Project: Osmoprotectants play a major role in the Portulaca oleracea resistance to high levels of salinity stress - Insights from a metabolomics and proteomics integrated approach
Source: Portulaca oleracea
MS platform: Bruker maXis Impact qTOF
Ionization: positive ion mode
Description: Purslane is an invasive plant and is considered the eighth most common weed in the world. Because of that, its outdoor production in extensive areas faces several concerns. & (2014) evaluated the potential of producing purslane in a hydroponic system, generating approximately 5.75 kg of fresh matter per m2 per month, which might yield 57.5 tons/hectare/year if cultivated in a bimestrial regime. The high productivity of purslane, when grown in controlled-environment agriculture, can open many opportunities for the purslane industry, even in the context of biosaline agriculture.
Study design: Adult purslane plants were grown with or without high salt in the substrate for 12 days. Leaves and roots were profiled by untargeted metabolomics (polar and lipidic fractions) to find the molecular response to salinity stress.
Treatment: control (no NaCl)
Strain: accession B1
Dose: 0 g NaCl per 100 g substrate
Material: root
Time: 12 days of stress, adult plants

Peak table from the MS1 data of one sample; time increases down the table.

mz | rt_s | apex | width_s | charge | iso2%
877.6 | 589 | 1.7e3 | 13 | - | -
722.5 | 589 | 9.2e2 | 10 | - | -
1041.7 | 589 | 9.1e2 | 4 | - | -
327.2 | 590 | 1.3e3 | 3 | - | -
838.6 | 590 | 1.1e3 | 16 | - | -
360.3 | 590 | 9.8e2 | 10 | - | -
509.8 | 590 | 8.4e2 | 6 | - | -
491.5 | 591 | 2.6e3 | 28 | 1 | -
294.9 | 591 | 2.2e3 | 2 | - | -
759.2 | 592 | 1.3e3 | 290 | - | -
839.1 | 592 | 1.0e3 | 27 | - | -
285.0 | 592 | 1.9e3 | 34 | - | -
327.2 | 592 | 1.4e3 | 4 | - | -
925.7 | 592 | 9.7e2 | 17 | - | -
719.9 | 592 | 8.4e2 | 9 | - | -
867.6 | 593 | 1.1e3 | 15 | - | -
430.9 | 593 | 8.8e2 | 6 | - | -
926.2 | 593 | 8.5e2 | 2 | - | -
778.2 | 593 | 1.0e3 | 38 | - | -
983.7 | 593 | 8.2e2 | 9 | - | -
861.7 | 594 | 1.5e3 | 16 | - | -
835.6 | 594 | 1.1e3 | 11 | - | -
856.7 | 594 | 9.4e2 | 5 | 1 | -
762.6 | 595 | 9.8e2 | 10 | - | -
483.4 | 595 | 8.7e2 | 5 | - | -
878.6 | 595 | 9.7e2 | 13 | - | -
327.2 | 596 | 1.5e3 | 6 | - | -
862.7 | 596 | 1.3e3 | 13 | - | -
637.4 | 596 | 1.1e3 | 8 | - | -
461.4 | 596 | 1.0e3 | 65 | - | -
430.9 | 597 | 8.8e2 | 12 | - | -
855.6 | 597 | 8.4e2 | 10 | - | -
661.8 | 597 | 8.4e2 | 4 | - | -
797.6 | 597 | 1.0e3 | 7 | - | -
456.5 | 597 | 9.3e2 | 12 | - | -
362.9 | 598 | 1.1e3 | 3 | - | -
339.3 | 598 | 9.6e2 | 5 | - | -
1522.0 | 598 | 9.1e2 | 11 | - | -
431.2 | 598 | 8.5e2 | 3 | - | -
452.5 | 598 | 8.7e2 | 3 | - | -
531.8 | 599 | 9.3e2 | 3 | - | -
896.6 | 599 | 8.6e2 | 13 | - | -
595.5 | 599 | 1.2e3 | 6 | - | -
436.5 | 599 | 1.1e3 | 13 | - | -
835.9 | 599 | 8.7e2 | 4 | - | -
751.5 | 599 | 8.5e2 | 13 | - | -
294.9 | 600 | 2.6e3 | 8 | - | -
637.4 | 600 | 1.1e3 | 4 | - | -
624.5 | 601 | 1.8e3 | 9 | - | -
362.9 | 601 | 1.6e3 | 2 | - | -
588.5 | 601 | 1.3e3 | 9 | - | -
388.2 | 601 | 8.5e2 | 9 | - | -
323.0 | 601 | 2.3e3 | 4 | - | -
406.3 | 601 | 8.8e2 | 16 | - | -
492.9 | 601 | 8.7e2 | 13 | - | -
639.5 | 602 | 2.1e3 | 16 | 1 | -
452.5 | 602 | 9.1e2 | 6 | - | -
438.4 | 602 | 9.0e2 | 26 | - | -
327.1 | 602 | 1.2e3 | 5 | - | -
983.7 | 602 | 9.5e2 | 12 | - | -
780.6 | 602 | 9.4e2 | 33 | - | -
875.0 | 602 | 8.6e2 | 13 | - | -
301.1 | 603 | 1.4e3 | 4 | - | -
362.9 | 603 | 1.1e3 | 4 | - | -
838.6 | 603 | 8.5e2 | 8 | - | -
306.9 | 603 | 1.2e3 | 33 | - | -
719.9 | 603 | 8.8e2 | 6 | - | -
781.1 | 604 | 8.4e2 | 16 | - | -
855.6 | 604 | 8.3e2 | 6 | - | -
739.2 | 604 | 1.2e3 | 8 | - | -
591.6 | 605 | 1.3e3 | 19 | - | -
526.4 | 605 | 1.1e3 | 2 | - | -
550.6 | 605 | 1.1e3 | 6 | - | -
836.6 | 605 | 1.1e3 | 21 | - | -
473.8 | 605 | 8.3e2 | 8 | - | -
1013.2 | 606 | 8.8e2 | 4 | - | -
301.1 | 606 | 1.7e3 | 7 | - | -
590.5 | 607 | 2.5e3 | 14 | - | -
595.5 | 607 | 1.4e3 | 5 | - | -
611.5 | 607 | 1.9e3 | 12 | - | -
362.9 | 607 | 1.6e3 | 4 | - | -
609.5 | 607 | 1.5e3 | 13 | - | -
625.5 | 607 | 1.0e3 | 23 | - | -
377.3 | 607 | 8.7e2 | 8 | - | -
471.8 | 608 | 2.4e3 | 5 | - | -
453.8 | 608 | 1.7e3 | 4 | - | -
495.8 | 608 | 1.2e3 | 7 | - | -
297.9 | 608 | 1.1e3 | 17 | - | -
836.3 | 608 | 8.7e2 | 3 | - | -
293.2 | 608 | 1.3e3 | 13 | - | -
512.4 | 608 | 8.9e2 | 5 | - | -
362.9 | 609 | 1.4e3 | 7 | - | -
595.5 | 609 | 2.1e3 | 4 | - | -
489.8 | 609 | 1.6e3 | 5 | - | -
301.1 | 609 | 1.4e3 | 9 | - | -
954.7 | 609 | 9.4e2 | 9 | - | -
350.9 | 609 | 8.6e2 | 7 | - | -
955.2 | 609 | 8.3e2 | 6 | - | -
913.7 | 609 | 8.2e2 | 3 | - | -
336.9 | 610 | 8.3e2 | 5 | - | -
294.9 | 610 | 2.6e3 | 3 | - | -
984.2 | 610 | 8.8e2 | 12 | - | -
868.1 | 610 | 8.2e2 | 4 | - | -
315.2 | 611 | 9.8e2 | 5 | - | -
557.5 | 611 | 9.4e2 | 14 | - | -
367.1 | 611 | 9.3e2 | 2 | - | -
526.4 | 611 | 1.2e3 | 5 | - | -
307.2 | 612 | 2.4e3 | 10 | - | -
642.8 | 612 | 9.3e2 | 6 | - | -
758.5 | 612 | 9.3e2 | 4 | - | -
867.6 | 612 | 8.6e2 | 7 | - | -
664.5 | 613 | 9.3e2 | 18 | - | -
327.2 | 613 | 2.2e3 | 4 | - | -
378.9 | 613 | 1.2e3 | 46 | - | -
839.6 | 614 | 1.4e3 | 17 | - | -
359.3 | 614 | 8.7e2 | 21 | - | -
354.3 | 614 | 1.0e3 | 12 | - | -
868.1 | 614 | 8.4e2 | 3 | - | -
307.1 | 615 | 2.0e3 | 2 | 1 | -
301.1 | 615 | 1.4e3 | 9 | - | -
809.6 | 615 | 1.3e3 | 31 | - | -
797.6 | 615 | 1.1e3 | 6 | - | -
838.6 | 615 | 1.0e3 | 23 | - | -
720.2 | 615 | 9.0e2 | 8 | - | -
339.3 | 616 | 1.3e3 | 23 | - | -
713.6 | 616 | 8.4e2 | 7 | - | -
681.8 | 616 | 8.2e2 | 5 | - | -
839.1 | 616 | 8.7e2 | 10 | - | -
344.2 | 617 | 1.1e3 | 42 | - | -
473.8 | 617 | 1.0e3 | 12 | - | -
851.6 | 617 | 1.0e3 | 13 | - | -
388.2 | 617 | 9.2e2 | 8 | - | -
471.8 | 617 | 2.5e3 | 3 | - | -
489.8 | 617 | 1.6e3 | 5 | - | -
835.7 | 617 | 1.2e3 | 23 | - | -
351.1 | 617 | 1.1e3 | 4 | - | -
896.6 | 617 | 9.5e2 | 28 | - | -
855.6 | 617 | 9.2e2 | 3 | - | -
816.9 | 617 | 8.5e2 | 24 | - | -
362.9 | 618 | 1.4e3 | 5 | - | -
430.9 | 618 | 1.1e3 | 5 | - | -
824.6 | 618 | 9.9e2 | 16 | - | -
438.4 | 618 | 1.0e3 | 14 | - | -
751.5 | 618 | 8.7e2 | 17 | - | -
836.6 | 619 | 8.6e2 | 22 | - | -
840.6 | 619 | 8.3e2 | 7 | - | -
662.1 | 619 | 8.2e2 | 6 | - | -
620.6 | 620 | 1.3e3 | 16 | - | -
313.2 | 620 | 8.8e2 | 7 | - | -
294.9 | 621 | 2.5e3 | 2 | - | -
323.1 | 621 | 2.4e3 | 3 | - | -
301.1 | 621 | 1.5e3 | 3 | - | -
722.5 | 621 | 1.3e3 | 3 | - | -
739.5 | 621 | 1.1e3 | 5 | - | -
693.5 | 621 | 9.8e2 | 5 | - | -
713.6 | 622 | 9.2e2 | 9 | - | -
468.4 | 622 | 9.0e2 | 12 | - | -
954.7 | 622 | 8.8e2 | 12 | - | -
431.2 | 622 | 8.3e2 | 4 | - | -
681.5 | 622 | 8.2e2 | 9 | - | -
823.6 | 623 | 1.4e3 | 15 | - | -
758.9 | 623 | 1.2e3 | 6 | - | -
301.1 | 623 | 1.1e3 | 2 | - | -
339.3 | 624 | 1.3e3 | 12 | - | -
327.1 | 624 | 1.2e3 | 9 | - | -
495.8 | 624 | 9.8e2 | 9 | - | -
700.8 | 624 | 8.7e2 | 8 | - | -
875.0 | 624 | 8.1e2 | 9 | - | -
301.1 | 625 | 1.1e3 | 4 | - | -
797.9 | 626 | 8.2e2 | 11 | - | -
327.2 | 626 | 1.5e3 | 2 | - | -
797.6 | 627 | 1.1e3 | 10 | - | -
758.5 | 627 | 8.4e2 | 6 | - | -
362.9 | 627 | 1.4e3 | 8 | - | -
933.0 | 627 | 8.4e2 | 7 | - | -
327.2 | 628 | 1.3e3 | 5 | - | -
388.2 | 628 | 9.8e2 | 6 | - | -
778.2 | 629 | 1.1e3 | 9 | - | -
301.1 | 629 | 2.1e3 | 4 | - | -
293.1 | 629 | 2.1e3 | 2 | - | -
875.3 | 629 | 8.5e2 | 4 | - | -
362.9 | 630 | 9.7e2 | 3 | - | -
896.6 | 630 | 9.5e2 | 28 | - | -
336.9 | 630 | 2.1e3 | 2 | - | -
330.9 | 630 | 9.9e2 | 6 | - | -
1522.0 | 630 | 9.8e2 | 8 | - | -
321.9 | 630 | 8.8e2 | 2 | - | -
509.8 | 630 | 8.6e2 | 6 | - | -
469.8 | 631 | 2.6e3 | 2 | - | -
471.9 | 631 | 2.5e3 | 2 | - | -
488.8 | 631 | 2.3e3 | 4 | - | -
499.8 | 631 | 2.1e3 | 2 | - | -
485.8 | 631 | 2.0e3 | 2 | - | -
428.8 | 631 | 1.9e3 | 3 | - | -
470.8 | 631 | 1.8e3 | 2 | - | -
503.8 | 631 | 1.6e3 | 3 | - | -
309.0 | 631 | 1.6e3 | 3 | - | -
467.8 | 631 | 1.5e3 | 3 | - | -
523.9 | 631 | 1.5e3 | 4 | - | -
485.8 | 631 | 1.4e3 | 3 | - | -
